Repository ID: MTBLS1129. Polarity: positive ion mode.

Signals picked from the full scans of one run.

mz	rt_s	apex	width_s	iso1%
88.952	61	3.0e4	1	-
86.096	62	3.5e4	2	-
158.026	69	3.3e4	432	-
316.125	76	3.3e4	5	16
236.070	82	3.7e4	50	-
110.009	84	3.3e4	70	-
152.056	89	5.2e4	6	6
137.045	89	2.2e5	6	5
307.045	89	8.1e4	7	-
291.070	90	2.1e5	6	9
214.919	91	1.1e6	2	4
84.959	91	1.0e6	1	1
344.879	91	1.9e5	2	-
241.981	91	4.3e4	1	-
316.054	91	4.0e4	1	-
88.952	91	2.9e4	1	-
214.090	92	8.3e4	77	11
173.078	100	9.6e4	5	6
143.996	104	1.4e5	52	-
375.114	106	4.7e4	3	14
188.066	107	1.2e5	3	7
153.041	113	1.4e5	2	5
263.075	113	4.1e4	2	-
307.064	113	5.7e4	2	10
120.082	114	3.0e6	3	12
103.055	114	7.2e5	2	6
166.086	114	7.1e5	3	7
95.049	114	7.9e4	2	6
118.064	114	7.8e4	2	-
250.038	114	7.6e4	3	-
120.336	114	6.6e4	3	-
369.110	114	5.7e4	2	16
149.058	114	4.6e4	3	10
102.046	114	3.6e4	2	-
91.054	114	3.3e4	2	8
320.096	116	5.8e5	2	10
298.112	116	3.3e4	2	12
617.203	116	2.2e5	1	19
488.235	118	5.4e4	2	20
305.084	119	5.2e4	2	13
166.073	120	7.9e4	2	-
214.919	121	1.2e6	1	4
84.959	121	1.1e6	1	-
186.924	121	2.2e5	2	-
232.929	121	1.1e5	1	-
362.890	121	3.1e4	2	-
88.952	121	2.9e4	1	-
326.146	122	3.2e4	2	13
172.073	126	8.4e5	2	-
128.044	126	1.9e5	2	-
173.073	126	4.4e4	2	10
217.104	127	7.9e5	2	6
220.117	127	5.2e4	2	8
230.141	127	1.2e5	2	11
334.110	128	8.1e4	2	13
180.087	128	4.3e4	2	-
384.115	128	3.6e4	2	14
366.176	132	4.9e4	2	19
207.110	132	2.9e4	2	9
232.154	133	8.7e4	2	11
297.168	133	3.8e4	2	32
302.195	134	3.1e4	2	17
261.130	138	1.2e5	3	10
142.976	138	3.3e4	24	-
276.181	140	2.8e4	2	-
485.359	140	5.3e4	2	24
243.184	140	3.1e4	3	26
188.071	140	2.4e6	2	10
146.060	140	4.0e5	2	7
144.081	140	2.0e5	1	8
118.065	140	1.9e5	2	6
205.097	140	1.0e5	2	12
170.060	140	7.3e4	2	10
159.091	140	5.2e4	2	-
188.318	140	4.8e4	2	-
143.073	140	4.8e4	1	-
117.056	140	4.3e4	2	-
132.079	140	4.2e4	2	9
115.053	140	3.6e4	2	14
289.049	140	3.2e4	2	18
227.078	140	3.0e4	2	-
261.143	145	3.7e4	2	-
143.996	146	8.2e4	40	-
305.155	146	7.9e4	2	10
214.919	151	1.3e6	1	4
84.959	151	1.1e6	1	-
474.839	151	2.7e5	2	-
344.879	151	2.3e5	2	-
232.929	151	1.2e5	1	-
88.952	151	3.2e4	1	-
125.987	152	2.1e5	125	3
510.585	152	5.9e4	2	76
349.183	153	6.4e4	2	13
327.202	153	3.0e4	2	14
679.074	156	4.0e4	3	-
834.243	156	3.0e4	3	139
660.775	156	2.9e4	2	-
770.737	156	2.8e4	2	-
792.417	156	2.7e4	2	-
709.937	156	3.5e5	2	1
710.078	156	3.4e5	2	-
710.220	156	2.4e5	2	-
709.795	156	2.4e5	2	5
828.091	156	2.3e5	2	4
827.926	156	1.5e5	2	142
710.362	156	1.5e5	2	-
828.421	156	1.4e5	2	-
621.450	156	8.4e4	2	-
621.327	156	8.2e4	2	-
709.653	156	7.9e4	2	-
710.504	156	6.9e4	2	-
621.195	156	6.5e4	2	63
621.573	156	6.5e4	2	-
679.067	156	5.3e4	3	-
827.761	156	5.2e4	2	84
679.215	156	4.8e4	2	-
993.507	156	4.6e4	2	10
993.704	156	4.2e4	2	5
792.078	156	4.0e4	2	-
678.928	156	4.0e4	2	-
834.415	156	3.9e4	2	7
679.355	156	3.5e4	2	-
710.646	156	3.4e4	3	-
993.302	156	3.3e4	2	32
715.355	156	3.0e4	2	-
834.250	156	3.0e4	3	140
993.907	156	2.9e4	2	-
715.498	156	2.9e4	2	-
791.911	156	2.9e4	2	123
834.747	156	2.9e4	2	-
316.212	157	2.5e5	2	14
677.501	158	2.7e4	3	-
393.208	160	4.2e4	2	17
388.253	160	3.0e4	2	17
777.888	162	9.5e4	2	47
777.636	162	5.7e4	2	139
758.978	162	1.0e5	2	-
758.776	162	8.4e4	2	11
759.170	162	7.8e4	3	2
759.373	162	5.1e4	3	-
948.210	162	3.6e4	3	-
758.574	162	3.3e4	2	73
948.712	164	5.1e4	4	8
948.461	164	4.6e4	4	80
432.278	165	3.9e4	2	17
437.235	165	3.7e4	2	16
599.389	166	4.5e4	2	32
97.991	169	5.4e4	245	-
476.305	170	3.1e4	2	18
307.483	171	3.1e4	3	23
393.201	173	7.6e4	2	40
393.452	173	6.5e4	2	-
523.936	173	3.6e4	2	96
214.919	181	1.3e6	1	4
84.959	181	1.1e6	1	-
474.840	181	2.8e5	2	-
344.879	181	2.3e5	1	-
186.924	181	2.3e5	2	-
232.930	181	1.2e5	1	-
88.952	181	3.0e4	2	-
418.244	185	9.6e4	2	19
336.166	185	3.2e4	2	18
239.088	189	5.3e4	3	10
182.191	190	1.2e5	2	11
241.105	191	2.7e4	2	12
286.227	192	5.8e4	2	32
430.244	193	5.0e4	2	21
259.199	196	2.7e4	2	-
769.158	200	5.9e4	2	-
769.341	200	4.8e4	2	-
705.310	200	3.9e4	2	-
705.145	200	4.5e4	2	-
845.970	200	3.7e4	3	-
769.431	201	3.6e4	2	-
846.268	201	3.2e4	4	-
940.071	201	2.9e4	5	-
705.395	201	2.9e4	3	-
939.960	201	2.7e4	5	-
846.067	202	4.3e4	5	-
846.169	202	3.6e4	5	-
830.460	204	2.8e4	4	-
329.187	208	7.3e4	2	17
311.175	208	2.7e4	2	-
214.919	211	1.1e6	1	4
84.959	211	9.5e5	1	-
186.924	211	2.1e5	3	-
344.879	211	2.0e5	1	-
232.929	211	1.0e5	1	-
218.212	213	1.0e5	2	12
712.052	213	4.9e4	2	116
233.080	217	1.6e5	2	10
646.576	218	3.1e4	2	42
761.913	227	6.8e4	2	-
914.098	227	6.0e4	2	9
914.296	227	5.4e4	2	-
761.743	227	4.8e4	2	117
913.894	227	4.3e4	2	20
914.496	227	3.7e4	2	-
762.249	227	3.7e4	2	-
760.582	238	3.4e4	23	-
214.919	241	1.1e6	1	-
84.960	241	9.6e5	1	-
232.930	241	9.3e4	1	-
665.612	247	2.7e4	2	-
579.693	248	3.5e4	3	-
587.035	248	3.4e4	2	-
594.373	248	3.0e4	2	70
601.710	249	3.2e4	3	62
616.384	249	2.7e4	2	67
623.725	250	2.9e4	1	-
631.067	250	2.9e4	2	-
471.183	253	3.2e4	2	19
246.244	256	1.5e5	3	12
479.143	256	3.4e4	3	18
435.167	257	1.8e5	3	17
187.127	257	1.0e5	3	-
261.110	259	4.9e4	3	13
374.143	259	5.1e4	2	20
261.110	264	1.5e5	3	11
214.919	271	1.1e6	1	4
84.959	271	1.0e6	1	-
344.879	271	2.1e5	2	-
232.929	271	1.0e5	1	-
298.044	271	5.0e4	1	-
158.154	280	1.3e5	3	8
225.195	283	5.2e4	3	-
142.976	288	4.1e4	236	-
130.967	292	3.2e4	118	-
274.273	294	4.4e5	2	14
299.182	294	3.8e4	3	14
230.246	295	4.3e4	2	15
290.270	297	1.1e5	2	14
616.177	298	1.5e5	3	32
214.919	301	1.1e6	1	4
84.959	301	1.0e6	1	-
200.236	304	3.8e4	2	13
491.232	306	4.3e4	2	24
215.158	307	3.9e4	3	-
242.285	307	2.4e5	2	13
254.249	309	3.0e4	3	16
230.246	313	3.4e4	3	14
280.263	319	9.6e4	3	17
387.323	320	6.2e4	2	19
437.192	325	2.8e4	3	24
459.245	327	9.4e5	3	18
475.221	327	2.0e5	3	19
459.465	327	4.6e4	3	6
238.112	327	4.2e4	2	24
413.337	329	7.5e4	3	22
302.305	330	4.2e4	2	17
214.919	331	1.1e6	1	-
84.960	331	9.3e5	1	-
344.879	331	1.9e5	1	-
279.097	331	6.8e4	2	16
298.043	331	4.2e4	2	-
359.239	337	9.8e4	3	14
354.284	337	1.1e5	3	15
337.105	337	7.4e5	3	14
468.309	338	5.7e4	3	21
282.281	343	8.4e5	2	15
300.291	343	7.2e4	2	17
322.271	343	3.9e4	2	16
289.143	344	6.7e4	3	14
452.277	347	2.9e4	3	22
494.325	348	1.2e5	3	21
266.638	348	2.7e4	3	-
255.193	350	2.9e4	3	-
299.221	351	1.3e5	3	13
343.245	352	2.9e4	3	17
302.305	352	7.6e4	3	17
520.340	355	6.6e4	3	23
482.323	358	4.6e4	3	22
526.291	358	6.4e4	3	22
568.340	359	6.9e4	3	27
478.294	360	2.2e5	3	19
502.293	360	1.1e5	3	23
214.919	361	1.0e6	1	4
84.960	361	8.8e5	1	-
344.879	361	1.9e5	1	-
232.930	361	9.5e4	1	-
298.044	361	3.8e4	2	-
603.293	361	5.9e4	5	-
659.250	361	3.3e4	5	27
566.320	361	3.1e4	2	25
643.282	361	2.9e4	5	28
330.127	361	2.7e4	5	32
520.341	361	1.1e6	3	18
544.341	361	2.2e5	3	22
542.324	361	1.3e5	3	22
104.108	361	1.1e5	4	5
291.646	361	4.5e4	3	29
604.293	361	4.4e4	4	26
520.574	361	4.4e4	3	8
280.150	361	3.9e4	3	-
448.344	366	1.2e5	3	24
424.342	367	7.7e4	3	23
454.291	369	4.8e4	3	20
313.275	369	3.7e4	3	20
496.339	370	5.7e5	3	17
267.648	370	8.8e4	3	25
518.322	370	7.6e4	3	20
104.107	370	6.1e4	4	5
478.321	374	3.4e4	3	30
269.210	376	1.0e5	3	-
546.353	376	4.3e4	3	26
752.515	376	7.0e4	3	37
313.236	376	3.8e5	3	13
291.253	376	3.5e4	3	17
246.623	377	9.7e4	3	21
492.240	377	6.1e4	3	17
357.262	377	5.0e4	3	16
454.295	377	1.1e6	3	16
708.487	377	1.8e5	3	30
476.274	377	9.7e4	3	20
436.283	377	9.2e4	3	20
454.509	377	5.2e4	3	6
449.198	377	4.8e4	3	17
713.441	377	3.5e4	3	31
335.278	377	3.2e4	3	-
664.462	378	2.9e5	3	28
494.291	378	6.9e4	3	47
669.418	378	5.9e4	3	31
603.296	378	3.0e4	4	24
496.343	379	4.7e6	4	40
518.322	379	1.8e6	3	19
496.567	379	3.7e5	3	21
496.854	379	1.0e5	3	-
518.555	379	7.6e4	3	6
276.654	379	6.1e4	2	28
268.656	379	4.3e4	2	-
597.282	379	3.8e4	3	28
267.648	379	9.0e5	3	23
620.435	379	4.6e5	3	25
515.317	379	2.1e5	2	49
580.292	379	1.7e5	3	-
496.745	379	1.5e5	3	30
534.292	379	1.0e5	3	19
625.394	379	8.3e4	3	27
459.250	379	7.1e4	3	18
478.330	379	7.1e4	3	21
497.859	379	5.9e4	3	-
309.624	379	5.5e4	4	27
497.963	379	3.3e4	2	-
507.321	379	2.8e4	3	52
480.310	379	8.4e4	3	20
339.290	379	5.3e4	4	20
104.108	380	1.5e5	6	-
576.409	380	5.8e5	3	23
581.367	380	1.1e5	3	26
544.337	380	3.2e4	3	22
522.355	381	2.0e5	3	20
365.135	381	4.9e4	4	18
280.657	381	3.7e4	3	29
532.387	381	5.3e5	3	20
537.341	381	1.5e5	3	22
400.341	381	1.7e5	3	19
332.332	381	3.5e4	3	22
488.357	382	3.2e5	3	20
493.313	382	2.2e5	3	21
421.233	382	6.5e4	3	17
471.331	382	3.2e4	4	-
427.306	382	4.3e4	4	-
405.261	383	2.6e5	3	17
449.289	383	2.4e5	3	19
444.332	383	1.5e5	3	19
472.361	383	3.0e4	3	25
383.278	383	2.9e4	4	-
361.235	383	1.6e5	3	17
259.634	386	1.3e5	4	22
475.212	386	1.1e5	3	-
518.257	386	9.0e4	3	19
480.310	387	1.7e6	3	20
502.291	387	1.5e5	3	18
462.298	387	9.0e4	3	20
339.291	387	8.2e4	4	18
480.530	387	8.1e4	3	13
260.133	387	3.0e4	3	-
480.705	387	2.7e4	3	-
426.359	387	2.9e5	3	19
520.307	387	3.8e4	3	51
544.337	388	9.9e5	3	21
560.311	388	4.4e4	3	22
544.576	388	4.1e4	3	4
485.263	388	3.9e4	3	19
522.359	388	2.9e6	3	27
280.657	388	3.6e5	3	23
522.589	388	1.4e5	3	16
606.307	388	5.3e4	4	27
522.771	388	5.2e4	3	19
499.296	388	3.8e4	3	51
522.883	388	2.7e4	2	-
438.301	389	1.7e6	3	16
460.280	389	8.7e4	3	18
238.627	389	8.3e4	3	20
438.511	389	8.1e4	3	12
504.344	389	4.7e4	3	22
433.203	389	4.7e4	3	19
482.358	389	1.1e5	3	23
104.108	389	1.2e5	6	5
214.919	391	1.0e6	1	4
